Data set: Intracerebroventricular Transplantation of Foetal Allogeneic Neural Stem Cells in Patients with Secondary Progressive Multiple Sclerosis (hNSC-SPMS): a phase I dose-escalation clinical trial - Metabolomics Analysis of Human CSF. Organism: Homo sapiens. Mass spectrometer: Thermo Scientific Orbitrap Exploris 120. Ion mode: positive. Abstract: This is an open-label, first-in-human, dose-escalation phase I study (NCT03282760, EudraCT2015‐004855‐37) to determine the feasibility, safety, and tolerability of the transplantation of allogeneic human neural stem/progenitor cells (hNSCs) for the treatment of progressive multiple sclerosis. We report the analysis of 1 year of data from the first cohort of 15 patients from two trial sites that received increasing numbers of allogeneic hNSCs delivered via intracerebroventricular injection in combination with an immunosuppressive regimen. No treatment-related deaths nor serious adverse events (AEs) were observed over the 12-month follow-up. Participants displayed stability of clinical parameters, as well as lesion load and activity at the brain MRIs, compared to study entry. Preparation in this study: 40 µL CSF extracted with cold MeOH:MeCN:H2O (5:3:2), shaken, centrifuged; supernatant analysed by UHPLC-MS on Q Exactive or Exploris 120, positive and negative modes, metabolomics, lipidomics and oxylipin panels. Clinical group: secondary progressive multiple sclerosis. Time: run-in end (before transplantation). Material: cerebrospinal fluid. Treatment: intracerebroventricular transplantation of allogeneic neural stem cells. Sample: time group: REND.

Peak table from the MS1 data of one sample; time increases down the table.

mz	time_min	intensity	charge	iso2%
225.0429	2.44	1.4e5	-	-
341.0181	2.44	1.0e5	-	-
73.0465	2.44	9.0e4	-	-
373.1050	2.44	7.7e4	-	-
248.0590	2.45	7.6e5	1	-
315.0930	2.45	5.7e5	-	-
728.2296	2.45	5.1e5	-	-
359.0286	2.45	3.9e5	-	-
308.0257	2.45	3.6e5	-	-
382.0445	2.45	3.0e5	-	-
281.0512	2.45	2.7e5	-	-
550.6289	2.45	2.7e5	-	-
740.1076	2.45	1.9e5	1	-
449.1138	2.45	1.8e5	-	-
447.0997	2.45	1.7e5	-	-
551.6324	2.45	1.7e5	-	-
374.0977	2.45	1.7e5	-	-
207.0324	2.45	8.6e4	-	-
299.0618	2.45	6.9e5	-	-
729.2298	2.45	3.9e5	1	-
279.1591	2.45	2.5e5	-	-
732.1490	2.45	1.7e5	1	-
373.0805	2.45	1.6e5	-	-
778.1544	2.45	1.6e5	-	-
370.0567	2.46	2.8e5	1	-
331.2843	2.46	1.8e5	-	-
329.1596	2.46	1.3e5	-	-
79.0291	2.46	1.1e5	-	-
316.0924	2.46	1.1e5	-	-
317.0901	2.46	8.7e4	-	-
556.1555	2.46	5.7e5	1	28
357.2613	2.47	7.1e5	-	-
401.2874	2.47	5.6e5	-	-
731.1486	2.47	4.2e5	-	-
777.1549	2.47	3.5e5	-	-
734.2425	2.47	1.7e5	-	-
249.0585	2.47	1.6e5	-	-
300.0611	2.47	1.6e5	-	-
655.1415	2.47	1.3e5	-	-
503.1073	2.47	1.1e5	-	-
391.1086	2.47	9.7e4	-	-
131.9618	2.47	7.5e4	-	-
327.3817	2.47	6.5e4	-	-
105.0430	2.47	6.5e4	-	-
355.2845	2.47	3.1e5	1	-
80.0370	2.47	2.9e5	-	-
539.1291	2.47	1.5e5	1	-
141.1023	2.47	6.0e4	-	-
87.0918	2.47	4.1e5	-	-
390.3217	2.47	2.3e5	-	-
373.2949	2.47	2.2e5	-	-
291.2531	2.47	1.5e5	-	-
113.9638	2.47	9.2e4	-	-
88.0758	2.47	7.2e4	-	-
308.2796	2.48	1.3e5	-	-
732.5539	2.48	6.8e4	-	-
205.0170	2.48	5.4e4	-	-
269.2087	2.48	6.5e5	-	-
501.1077	2.48	2.7e5	-	-
414.0906	2.48	6.2e4	-	-
370.3316	2.48	5.2e4	-	-
392.3136	2.49	1.2e5	-	-
122.9697	2.49	7.7e4	-	-
337.0751	2.49	6.2e4	-	-
105.9537	2.50	6.8e5	-	-
111.0204	2.50	2.0e5	-	-
427.2668	2.50	1.7e5	1	-
523.1828	2.50	1.2e5	-	-
771.5741	2.50	1.0e5	-	-
635.1480	2.50	1.0e5	1	-
394.3293	2.50	9.5e4	-	-
372.3473	2.50	7.7e4	-	-
495.2542	2.50	5.7e4	-	-
629.1957	2.51	1.3e5	1	29
593.1580	2.51	1.5e5	-	-
283.2243	2.51	8.8e4	-	-
785.0844	2.51	7.2e4	-	-
406.7480	2.51	6.1e4	-	-
612.2003	2.52	2.9e5	1	30
683.4344	2.52	6.3e4	-	-
901.5745	2.52	5.2e4	-	-
113.0711	2.52	8.7e5	-	-
124.0871	2.52	5.2e5	-	-
83.0605	2.52	4.7e5	-	-
158.9641	2.52	3.6e5	-	-
298.2741	2.52	3.5e5	1	-
280.2635	2.52	3.3e5	1	-
443.2981	2.52	3.3e5	-	-
87.0918	2.52	2.2e5	-	-
594.1583	2.52	9.5e4	1	-
165.1135	2.52	7.1e4	-	-
361.2221	2.52	6.6e4	-	-
438.3426	2.52	5.8e4	-	-
634.4527	2.52	5.8e4	-	-
339.3008	2.52	5.1e4	-	-
399.2717	2.52	4.4e5	-	-
711.1283	2.52	2.9e5	1	39
617.1555	2.52	1.3e5	1	25
706.1732	2.52	1.2e5	-	-
329.1596	2.52	1.2e5	-	-
639.4084	2.52	6.5e4	-	-
355.2456	2.53	3.3e5	-	-
595.3821	2.53	7.2e4	-	-
561.1110	2.53	3.4e5	1	27
431.0681	2.53	2.5e5	1	-
449.0788	2.53	1.6e5	-	-
809.0844	2.53	9.9e4	-	-
590.4266	2.53	5.2e4	-	-
145.9792	2.54	4.7e5	-	-
551.3560	2.54	1.1e5	-	-
110.5219	2.54	7.4e4	-	-
546.4003	2.54	7.0e4	-	-
131.5336	2.54	5.2e4	-	-
80.0495	2.55	4.1e5	-	-
782.0609	2.55	3.3e5	1	-
507.3295	2.55	1.8e5	1	-
781.1885	2.55	1.4e5	1	46
769.5608	2.55	1.4e5	-	-
797.0848	2.55	1.1e5	-	-
688.1619	2.55	9.1e4	-	-
818.5682	2.55	8.8e4	-	-
502.3742	2.55	7.3e4	-	-
621.0778	2.55	7.3e4	1	-
772.0765	2.55	7.2e4	-	-
556.1553	2.55	6.7e4	-	-
149.9974	2.55	6.3e4	-	-
783.1675	2.55	6.0e4	-	-
171.9430	2.55	5.1e4	-	-
555.1766	2.55	5.1e4	-	-
303.2530	2.55	4.3e5	-	-
285.2425	2.55	3.2e5	-	-
463.3033	2.55	2.2e5	1	-
770.5683	2.55	1.9e5	-	-
560.1319	2.55	1.2e5	-	-
776.2329	2.55	1.1e5	1	53
171.1491	2.55	7.8e4	-	-
820.0771	2.55	7.4e4	2	-
928.2484	2.55	5.3e4	-	-
618.1017	2.56	3.9e5	-	-
623.0570	2.56	1.9e5	-	-
346.2718	2.56	1.0e5	-	-
917.1529	2.56	7.7e4	-	-
689.1622	2.56	6.5e4	-	-
785.6533	2.56	6.1e4	-	-
458.3478	2.56	6.0e4	-	-
653.1246	2.56	5.6e4	-	-
285.3346	2.56	5.2e4	-	-
105.9537	2.56	7.9e5	-	-
113.0711	2.56	5.4e5	-	-
419.2768	2.56	2.1e5	1	-
392.3136	2.56	1.6e5	-	-
161.9974	2.56	7.4e4	-	-
370.3317	2.56	7.2e4	-	-
373.2950	2.56	6.5e4	-	-
100.1123	2.56	6.5e4	-	-
810.0927	2.56	6.4e4	-	-
313.2738	2.56	5.8e4	-	-
390.2980	2.56	1.9e5	-	-
634.1512	2.56	1.7e5	-	-
375.2507	2.56	1.4e5	1	-
637.1092	2.56	1.2e5	-	-
278.2479	2.56	1.1e5	-	-
363.2506	2.56	1.0e5	-	-
374.3033	2.56	8.8e4	-	-
503.3558	2.56	6.8e4	-	-
933.2040	2.56	5.6e4	1	-
450.0786	2.56	5.5e4	-	-
828.5604	2.56	5.3e4	-	-
711.1284	2.57	2.0e5	-	-
632.1537	2.57	1.0e5	-	-
334.3105	2.57	9.3e4	-	-
816.0542	2.57	7.8e4	-	-
539.0483	2.57	7.3e4	-	-
459.3296	2.57	1.4e5	-	-
855.2294	2.57	1.0e5	1	-
706.1725	2.57	9.9e4	-	-
368.3159	2.57	7.5e4	-	-
357.0668	2.58	1.6e5	-	-
713.1259	2.58	9.5e4	-	-
415.3033	2.58	3.1e5	-	-
112.0182	2.58	1.3e5	-	-
835.6671	2.58	7.7e4	-	-
470.0899	2.59	7.6e5	1	35
300.0610	2.59	5.6e5	-	-
794.5673	2.59	5.4e5	-	-
177.0398	2.59	4.2e5	-	-
830.5678	2.59	3.9e5	1	-
284.3312	2.59	3.3e5	-	-
135.0030	2.59	2.8e5	-	-
282.0508	2.59	2.5e5	-	-
851.5580	2.59	2.2e5	-	-
875.5594	2.59	2.1e5	-	-
788.5578	2.59	2.1e5	-	-
341.2666	2.59	2.0e5	-	-
713.1077	2.59	1.8e5	-	-
814.5730	2.59	1.8e5	-	-
338.1091	2.59	1.8e5	-	-
790.5725	2.59	1.7e5	-	-
323.0771	2.59	1.7e5	-	-
816.5883	2.59	1.7e5	1	-
359.0285	2.59	1.6e5	-	-
270.9778	2.59	1.5e5	-	-
324.0746	2.59	1.4e5	-	-
147.0664	2.59	1.3e5	-	-
754.5362	2.59	1.1e5	-	-
383.2040	2.59	8.3e4	-	-
243.0711	2.59	6.0e4	-	-
168.0550	2.59	8.9e5	-	-
484.1505	2.59	6.0e5	-	-
508.1892	2.59	5.0e5	1	-
174.0401	2.59	4.6e5	-	-
264.0902	2.59	4.4e5	-	-
191.0710	2.59	3.7e5	-	-
73.0465	2.59	3.4e5	-	-
818.6045	2.59	3.1e5	-	-
856.5830	2.59	3.0e5	1	-
207.0332	2.59	2.8e5	-	-
375.0953	2.59	2.5e5	-	-
147.0643	2.59	2.4e5	-	-
225.0430	2.59	2.1e5	-	-
249.0585	2.59	2.0e5	-	-
517.0503	2.59	1.9e5	-	-
207.0867	2.59	1.7e5	-	-
150.1277	2.59	1.7e5	-	-
79.0291	2.59	1.5e5	-	-
207.0295	2.59	1.5e5	-	-
382.0445	2.59	1.4e5	-	-
819.5740	2.59	1.3e5	-	-
896.5476	2.59	1.2e5	-	-
815.5519	2.59	1.0e5	-	-
813.6851	2.59	9.7e4	-	-
140.0683	2.60	3.2e5	-	-
301.0587	2.60	3.0e5	-	-
69.0447	2.60	1.9e5	-	-
67.0416	2.60	1.1e5	-	-
795.6088	2.60	8.3e4	-	-
637.1095	2.60	8.1e5	1	32
303.2531	2.60	3.5e5	-	-
931.2045	2.61	3.3e5	1	-
918.1537	2.61	2.3e5	-	-
285.2425	2.61	2.1e5	-	-
917.1532	2.61	2.0e5	-	-
340.3574	2.61	1.7e5	-	-
920.1509	2.61	7.3e4	-	-
789.5609	2.61	6.1e4	-	-
283.2244	2.61	3.0e5	-	-
561.1110	2.61	2.8e5	1	22
693.4763	2.61	9.0e4	-	-
926.2498	2.61	7.6e4	1	-
828.5606	2.61	6.2e4	-	-
270.2792	2.61	4.5e5	-	-
711.1649	2.61	1.0e5	-	-
731.6068	2.61	8.4e4	-	-
772.0772	2.61	7.0e4	-	-
161.9974	2.61	6.6e4	-	-
149.9975	2.61	5.4e4	-	-
105.9537	2.62	7.4e5	-	-
80.0495	2.62	5.1e5	-	-
311.2193	2.62	2.3e5	-	-
366.3732	2.62	2.1e5	-	-
649.4504	2.62	1.4e5	1	-
556.1556	2.62	1.3e5	1	-
914.1964	2.62	1.0e5	-	-
688.5212	2.62	7.8e4	-	-
545.0797	2.62	2.4e5	1	18
540.1243	2.62	1.5e5	-	-
523.0974	2.62	9.1e4	-	-
835.1241	2.62	6.9e4	1	-
613.1480	2.63	7.0e5	1	24
706.1727	2.63	1.8e5	-	-
783.1673	2.63	1.7e5	-	-
784.1673	2.63	1.6e5	1	27
644.4949	2.63	1.6e5	-	-
658.2058	2.63	1.5e5	-	-
521.1185	2.63	1.3e5	-	-
762.1810	2.63	1.2e5	-	-
538.1812	2.63	1.1e5	1	-
355.0700	2.63	7.5e5	-	-
711.1281	2.63	3.3e5	1	45
373.0807	2.63	2.8e5	-	-
356.0690	2.63	1.8e5	-	-
357.0669	2.63	1.4e5	-	-
447.1007	2.63	1.1e5	-	-
778.2122	2.63	1.0e5	1	55
746.1554	2.63	5.5e4	-	-
228.2322	2.64	5.4e5	1	-
145.9792	2.64	5.1e5	-	-
704.2116	2.64	3.3e5	-	-
147.9773	2.64	2.7e5	-	-
122.9697	2.64	8.4e4	-	-
915.1959	2.64	6.7e4	-	-
293.2088	2.64	5.4e4	-	-
561.3977	2.64	5.7e5	1	-
556.4423	2.64	5.1e5	-	-
605.4240	2.64	3.3e5	1	-
600.4686	2.64	3.0e5	1	-
637.1093	2.64	2.1e5	-	-
423.3083	2.64	1.9e5	1	-
372.2874	2.64	1.8e5	-	-
174.1277	2.64	1.7e5	-	-
912.1977	2.64	1.6e5	1	-
593.1582	2.64	1.2e5	1	-
632.1538	2.64	1.2e5	-	-
763.1810	2.64	6.8e4	1	-
637.3058	2.65	6.3e5	1	-
700.3143	2.65	2.1e5	-	-
713.1073	2.65	1.4e5	-	-
350.3055	2.65	1.3e5	-	-
639.1071	2.65	5.3e4	-	-
727.2756	2.65	1.5e5	-	-
682.3637	2.65	6.2e4	-	-
512.4160	2.66	6.7e5	1	-
557.4457	2.66	1.4e5	-	-
517.3714	2.66	8.7e5	1	6
614.1481	2.66	3.0e5	1	-
651.1041	2.66	1.6e5	1	-
658.2058	2.66	1.5e5	1	37
657.1121	2.66	1.4e5	-	-
131.9619	2.66	7.1e4	-	-
170.0964	2.67	9.8e4	-	-
644.4949	2.67	7.2e4	-	-
468.3897	2.67	7.6e5	1	-
254.2479	2.67	1.6e5	-	-
435.2026	2.67	8.6e4	-	-
587.4652	2.67	8.4e4	-	-
348.2874	2.67	5.4e4	-	-
713.1074	2.68	3.1e5	1	57
708.1515	2.68	1.9e5	1	40
111.0204	2.68	1.5e5	-	-
80.0495	2.68	6.0e5	-	-
427.3031	2.68	2.3e5	-	-
770.5681	2.68	2.3e5	-	-
553.2565	2.68	1.7e5	1	-
540.1241	2.68	1.3e5	1	-
820.0769	2.68	1.1e5	-	-
548.3011	2.68	1.1e5	-	-
531.2743	2.68	1.1e5	-	-
424.3635	2.69	5.5e5	1	-
782.0612	2.69	4.3e5	-	-
545.0796	2.69	3.6e5	1	23
380.3372	2.69	3.2e5	-	-
793.5596	2.69	1.9e5	-	-
784.0778	2.69	1.6e5	1	-
690.1411	2.69	1.4e5	1	57
655.1040	2.69	1.1e5	-	-
797.5888	2.69	1.1e5	-	-
821.5887	2.69	9.1e4	1	-
213.1417	2.69	7.3e4	-	-
124.0871	2.69	8.7e5	-	-
561.3975	2.69	2.4e5	-	-
807.0693	2.69	2.3e5	-	-
763.0841	2.69	2.1e5	-	-
87.0918	2.69	2.1e5	-	-
392.3137	2.69	1.8e5	1	-
173.9412	2.69	1.5e5	-	-
789.6206	2.69	1.2e5	-	-
744.5914	2.69	1.2e5	1	-
561.1111	2.69	1.2e5	-	-
360.3625	2.69	1.1e5	-	-
691.3141	2.69	1.1e5	-	-
343.1315	2.69	1.1e5	-	-
811.6689	2.69	1.1e5	1	-
796.6213	2.69	1.1e5	1	-
363.3107	2.69	1.1e5	-	-
769.5939	2.69	1.0e5	-	-
430.3893	2.69	1.0e5	-	-
228.1958	2.69	1.0e5	-	-
795.6086	2.69	9.2e4	-	-
271.2268	2.69	9.0e4	-	-
228.2323	2.69	8.7e4	-	-
742.5752	2.69	8.3e4	1	-
100.0759	2.69	7.9e4	-	-
125.0710	2.69	7.8e4	-	-
785.6531	2.69	6.9e4	1	-
819.6086	2.69	5.4e4	-	-
158.9641	2.70	9.0e5	-	-
281.0511	2.70	5.5e5	-	-
135.0030	2.70	4.3e5	-	-
322.0778	2.70	4.0e5	-	-
171.9430	2.70	3.9e5	-	-
812.6149	2.70	3.4e5	1	-
300.0609	2.70	2.4e5	-	-
316.0919	2.70	2.3e5	-	-
317.0900	2.70	2.1e5	-	-
337.1290	2.70	2.0e5	-	-
301.0587	2.70	1.8e5	-	-
338.1268	2.70	1.6e5	-	-
314.1128	2.70	1.6e5	-	-
427.2456	2.70	1.5e5	-	-
772.5850	2.70	1.3e5	-	-
264.0903	2.70	1.2e5	-	-
770.6068	2.70	9.9e4	1	-
338.1092	2.70	9.2e4	-	-
773.0738	2.70	9.1e4	-	-
734.5705	2.70	9.0e4	-	-
746.6072	2.70	8.4e4	-	-
763.5948	2.70	8.2e4	-	-
282.0506	2.70	7.1e4	-	-
283.0482	2.70	6.9e4	-	-
335.0958	2.70	6.8e4	-	-
